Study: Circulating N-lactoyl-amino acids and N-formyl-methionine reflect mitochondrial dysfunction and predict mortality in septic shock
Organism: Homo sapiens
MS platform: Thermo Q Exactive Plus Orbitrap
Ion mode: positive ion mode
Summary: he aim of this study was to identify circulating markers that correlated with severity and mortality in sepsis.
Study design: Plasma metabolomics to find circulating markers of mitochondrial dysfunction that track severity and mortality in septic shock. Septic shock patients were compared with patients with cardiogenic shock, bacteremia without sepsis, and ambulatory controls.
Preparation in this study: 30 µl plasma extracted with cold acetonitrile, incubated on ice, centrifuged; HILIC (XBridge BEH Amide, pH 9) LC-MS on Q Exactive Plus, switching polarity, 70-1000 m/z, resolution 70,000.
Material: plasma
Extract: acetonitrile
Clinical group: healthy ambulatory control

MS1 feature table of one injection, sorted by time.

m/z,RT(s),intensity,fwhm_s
180.087,259,3.2e4,17
263.139,260,4.9e5,6
289.041,260,3.9e5,7
137.069,260,3.9e5,10
277.105,260,3.5e5,5
245.077,260,2.1e5,5
495.046,260,1.4e5,5
189.123,260,1.2e5,6
101.071,260,1.1e5,83
293.078,260,8.6e4,5
240.084,260,7.8e4,9
147.047,260,7.2e4,5
155.045,260,6.0e4,16
209.056,260,5.0e4,5
305.015,260,4.6e4,5
223.108,260,4.3e4,6
227.086,260,3.1e4,7
276.181,261,4.6e5,6
473.064,261,2.5e5,5
168.077,261,1.2e5,11
160.043,261,8.0e4,5
553.004,261,5.7e4,5
96.081,261,4.8e4,10
169.594,261,3.9e4,13
413.017,262,3.8e5,7
75.055,262,1.9e5,17
434.999,262,1.6e5,6
159.113,262,1.6e5,7
492.958,262,7.8e4,7
381.106,262,6.2e4,6
244.968,262,6.0e4,7
286.107,262,5.4e4,5
253.101,262,4.5e4,6
397.079,262,4.5e4,6
344.911,262,4.1e4,10
428.992,262,3.8e4,5
346.909,262,3.5e4,10
194.079,262,3.1e4,8
185.989,262,3.0e4,5
88.076,264,7.2e5,7
246.108,264,7.0e5,6
84.081,264,3.6e5,5
228.994,264,3.3e5,10
182.079,264,2.7e5,5
268.090,264,8.5e4,6
223.169,264,5.4e4,7
215.046,264,5.2e4,5
135.044,264,5.0e4,8
381.118,264,4.3e4,15
160.097,265,5.5e5,5
243.074,265,5.3e5,6
220.108,265,4.7e5,17
165.014,265,3.9e5,7
184.001,265,3.0e5,6
159.149,265,2.9e5,10
162.019,265,2.6e5,6
152.071,265,2.6e5,5
382.071,265,9.8e4,11
440.030,265,6.0e4,6
175.087,265,5.7e4,8
418.047,265,4.4e4,9
279.134,265,3.9e4,7
142.123,265,3.7e4,21
139.988,265,3.0e4,16
329.142,266,2.2e5,6
199.063,266,2.1e5,6
87.093,266,2.1e5,6
265.056,266,9.9e4,7
115.075,266,9.6e4,6
237.087,266,8.7e4,8
259.048,266,6.6e4,6
141.066,266,6.1e4,11
548.234,266,5.3e4,6
495.236,266,5.3e4,5
70.073,266,4.7e4,5
152.068,267,9.0e5,6
80.050,267,5.3e5,40
174.050,267,4.7e5,5
122.064,267,3.1e5,10
221.045,267,2.7e5,7
215.103,267,1.4e5,5
353.192,267,1.3e5,7
82.065,267,1.3e5,6
171.113,267,1.2e5,10
168.042,267,1.1e5,6
145.097,267,1.0e5,7
98.071,267,9.1e4,28
154.084,267,8.1e4,7
156.065,267,7.1e4,7
192.040,267,6.1e4,8
303.145,267,6.1e4,6
158.081,267,5.9e4,11
258.069,267,5.4e4,8
237.019,267,5.2e4,6
188.128,267,4.9e4,12
74.024,267,4.1e4,11
102.091,268,5.0e5,8
172.097,268,2.2e5,7
192.061,268,8.7e4,5
170.079,268,8.5e4,6
324.080,268,5.9e4,5
112.076,268,3.9e4,17
351.176,268,3.4e4,5
85.077,268,3.3e4,24
291.983,268,3.3e4,5
88.076,270,8.9e5,8
74.096,270,6.7e5,17
129.102,270,2.9e5,7
206.040,270,2.5e5,6
186.112,270,1.6e5,6
192.123,270,1.2e5,6
198.974,270,6.7e4,7
216.058,270,6.5e4,8
151.084,270,5.7e4,6
97.065,270,5.5e4,12
585.270,270,5.3e4,6
98.097,270,5.2e4,11
346.222,270,4.5e4,5
122.081,271,1.1e6,7
188.176,271,6.6e5,40
204.087,271,6.1e5,7
191.081,271,4.5e5,6
222.097,271,3.9e5,10
104.992,271,3.6e5,24
162.076,271,3.4e5,6
184.058,271,2.5e5,5
230.139,271,2.1e5,6
186.076,271,2.1e5,8
128.071,271,2.0e5,7
213.063,271,2.0e5,5
138.055,271,1.9e5,6
121.040,271,1.6e5,5
277.116,271,1.2e5,7
192.089,271,8.9e4,5
126.055,271,8.8e4,8
97.040,271,8.4e4,72
415.114,271,8.4e4,6
192.102,271,8.2e4,6
327.984,271,8.2e4,7
127.087,271,6.3e4,6
255.134,271,5.5e4,8
190.107,271,5.1e4,24
93.045,271,4.0e4,5
461.103,271,3.6e4,11
185.129,271,3.3e4,10
260.053,272,9.7e5,7
132.066,272,8.7e5,6
168.063,272,7.7e5,5
154.047,272,6.1e5,6
85.028,272,4.5e5,4
359.124,272,2.3e5,10
430.161,272,1.8e5,15
144.066,272,1.7e5,13
90.055,272,1.1e5,6
103.062,272,1.1e5,6
73.076,272,9.9e4,18
146.980,272,9.7e4,11
279.031,272,7.7e4,8
434.165,272,7.4e4,16
172.072,272,7.1e4,43
72.044,272,6.3e4,8
288.087,272,6.0e4,19
386.124,272,5.9e4,7
95.060,272,5.7e4,7
195.121,272,5.3e4,26
170.118,272,5.2e4,5
182.081,272,4.8e4,11
261.077,272,4.6e4,11
117.102,272,4.4e4,22
131.082,272,4.3e4,18
172.152,272,4.2e4,18
330.098,272,4.1e4,8
334.137,272,3.9e4,11
155.082,272,3.3e4,25
161.071,272,3.1e4,17
102.055,273,8.2e5,8
162.014,273,7.8e5,5
157.061,273,3.6e5,6
148.043,273,3.6e5,5
151.058,273,3.0e5,6
243.139,273,2.1e5,6
102.037,273,1.8e5,6
217.118,273,1.5e5,5
333.046,273,1.5e5,4
220.151,273,1.4e5,5
172.040,273,1.3e5,5
240.121,273,1.3e5,5
439.121,273,1.2e5,16
251.075,273,1.2e5,5
134.031,273,1.2e5,6
222.155,273,1.1e5,5
375.098,273,9.2e4,8
219.136,273,7.5e4,8
159.065,273,6.8e4,6
501.198,273,6.7e4,13
224.095,273,6.4e4,25
279.000,273,4.6e4,5
446.135,273,4.0e4,11
180.099,273,3.7e4,5
180.049,273,3.0e4,18
145.061,273,3.0e4,17
122.081,274,1.0e6,5
148.114,274,3.4e5,8
87.026,274,2.7e5,6
224.113,274,2.7e5,5
200.128,274,2.6e5,6
262.069,274,2.2e5,5
365.055,274,2.2e5,8
228.117,274,1.8e5,5
302.196,274,1.6e5,6
151.055,274,1.2e5,6
433.071,274,1.2e5,6
195.113,274,8.3e4,5
289.071,274,7.8e4,7
245.037,274,5.7e4,14
103.530,274,5.0e4,17
147.076,274,5.0e4,5
262.038,276,5.4e5,10
163.053,276,3.9e5,5
306.002,276,3.4e5,8
150.052,276,2.7e5,6
203.053,276,2.2e5,6
196.986,276,2.0e5,7
251.981,276,1.9e5,8
284.020,276,1.1e5,8
147.118,276,1.0e5,6
202.107,276,9.2e4,5
178.036,276,5.2e4,19
276.025,277,1.4e5,7
253.978,277,9.0e4,7
107.967,277,9.0e4,27
392.287,277,5.7e4,53
271.162,278,1.9e5,5
144.927,278,1.6e5,6
338.236,278,1.6e5,5
335.217,278,1.3e5,6
367.150,278,1.2e5,8
222.184,278,8.1e4,5
128.953,279,9.4e5,7
249.181,279,7.8e5,5
236.162,279,3.1e5,5
294.214,279,2.9e5,7
117.390,279,2.2e5,7
334.159,279,2.2e5,7
118.789,279,2.1e5,5
258.144,279,1.8e5,5
350.121,279,1.3e5,14
262.177,279,1.2e5,5
373.170,279,9.3e4,6
190.155,279,6.8e4,11
381.205,280,6.1e5,6
88.076,280,5.6e5,10
317.207,280,2.4e5,6
383.202,280,2.3e5,6
328.139,280,2.1e5,7
320.229,280,1.2e5,5
182.058,280,1.1e5,8
206.067,280,9.3e4,8
96.044,280,9.1e4,5
184.047,280,8.4e4,10
264.126,282,9.2e5,8
104.102,282,3.8e5,13
129.102,282,1.4e5,5
104.118,282,1.2e5,17
356.141,282,1.1e5,13
199.180,282,6.7e4,31
339.037,282,4.2e4,7
156.077,283,2.7e5,19
317.056,283,1.6e5,12
166.107,283,9.8e4,6
203.150,283,9.0e4,13
104.104,284,1.1e6,17
433.031,284,1.0e6,9
427.023,284,1.0e6,8
228.010,284,9.5e5,9
178.086,284,7.4e5,6
244.079,284,5.2e5,11
104.143,284,3.3e5,5
243.984,284,3.0e5,8
126.066,284,2.8e5,5
616.071,284,2.4e5,7
843.074,284,2.4e5,8
638.052,284,2.3e5,7
449.005,284,2.2e5,8
104.114,284,2.0e5,8
104.095,284,1.8e5,16
162.112,284,1.7e5,5
98.096,284,1.6e5,5
185.005,284,1.3e5,8
821.091,284,1.2e5,6
636.086,284,9.0e4,7
859.046,284,8.5e4,7
110.071,284,7.6e4,13
102.128,284,5.5e4,13
206.986,284,4.4e4,7
799.110,285,7.2e5,7
291.191,285,4.3e5,6
94.065,285,3.7e5,6
258.108,285,2.8e5,5
179.005,285,1.8e5,5
594.088,285,1.2e5,6
92.037,285,7.5e4,62
176.111,285,7.3e4,6
87.977,285,4.6e4,7
95.049,286,7.6e5,6
105.104,286,6.3e5,8
118.065,286,4.1e5,6
121.065,286,3.1e5,6
206.028,286,2.3e5,6
251.196,286,1.9e5,6
107.049,286,1.7e5,7
137.060,286,1.2e5,6
103.054,286,1.2e5,7
363.155,286,1.2e5,5
135.080,286,6.1e4,15
387.102,286,5.5e4,5
189.123,286,4.8e4,5
307.026,287,6.3e5,8
72.081,287,5.6e5,5
226.045,287,5.2e5,9
183.078,287,3.0e5,7
349.073,287,2.6e5,7
220.037,287,1.5e5,7
286.128,287,1.1e5,5
175.004,287,4.9e4,6
391.101,289,8.6e5,6
306.030,289,1.5e5,8
241.079,289,1.5e5,7
494.079,289,1.3e5,6
197.053,289,1.3e5,9
221.076,289,1.2e5,7
322.131,289,7.6e4,8
263.074,289,4.4e4,7
407.075,290,3.3e5,6
519.147,290,2.9e5,6
90.091,290,2.7e5,8
495.075,290,2.4e5,7
390.105,290,2.1e5,6
196.108,290,2.1e5,7
279.084,290,2.0e5,5
170.079,290,1.5e5,12
514.192,290,1.4e5,7
205.057,290,1.2e5,6
181.046,290,1.0e5,6
169.058,290,1.0e5,7
223.966,290,7.7e4,9
157.061,290,3.5e4,7
136.043,291,7.4e5,8
441.997,291,2.9e5,5
129.066,291,2.8e5,39
323.000,291,1.3e5,8
187.108,291,1.1e5,13
305.064,291,9.8e4,5
175.071,291,8.0e4,5
110.060,291,6.1e4,9
327.008,291,4.4e4,7
74.024,292,7.0e5,7
795.059,292,4.6e5,7
273.018,292,3.9e5,9
98.035,292,3.6e5,9
115.061,292,2.5e5,9
307.095,292,2.0e5,7
118.067,292,1.9e5,7
400.028,292,1.6e5,7
159.113,292,1.6e5,12
150.000,292,1.5e5,19
234.027,292,1.3e5,6
96.081,292,1.3e5,6
557.125,292,1.3e5,4
732.550,292,1.2e5,5
533.110,292,8.3e4,6
155.082,292,6.3e4,12
117.995,292,6.3e4,6
539.021,292,6.2e4,6
328.067,292,6.0e4,7
117.390,292,6.0e4,5
408.179,292,5.6e4,6
141.041,292,5.0e4,9
172.097,292,4.2e4,7
493.130,293,9.7e5,6
108.011,293,9.1e5,5
618.145,293,5.0e5,6
212.103,293,4.4e5,6
585.555,293,3.7e5,6
315.127,293,3.3e5,6
118.129,293,3.2e5,5
534.039,293,2.5e5,6
596.546,293,2.4e5,6
368.115,293,1.3e5,6
283.082,293,1.1e5,6
337.142,293,1.1e5,7
175.119,293,7.9e4,14
224.095,293,7.4e4,14
159.064,293,6.2e4,7
222.097,293,5.9e4,6
171.113,293,5.8e4,14
89.071,293,5.6e4,15
124.039,293,5.1e4,9
167.048,295,6.9e5,7
294.155,295,6.4e5,6
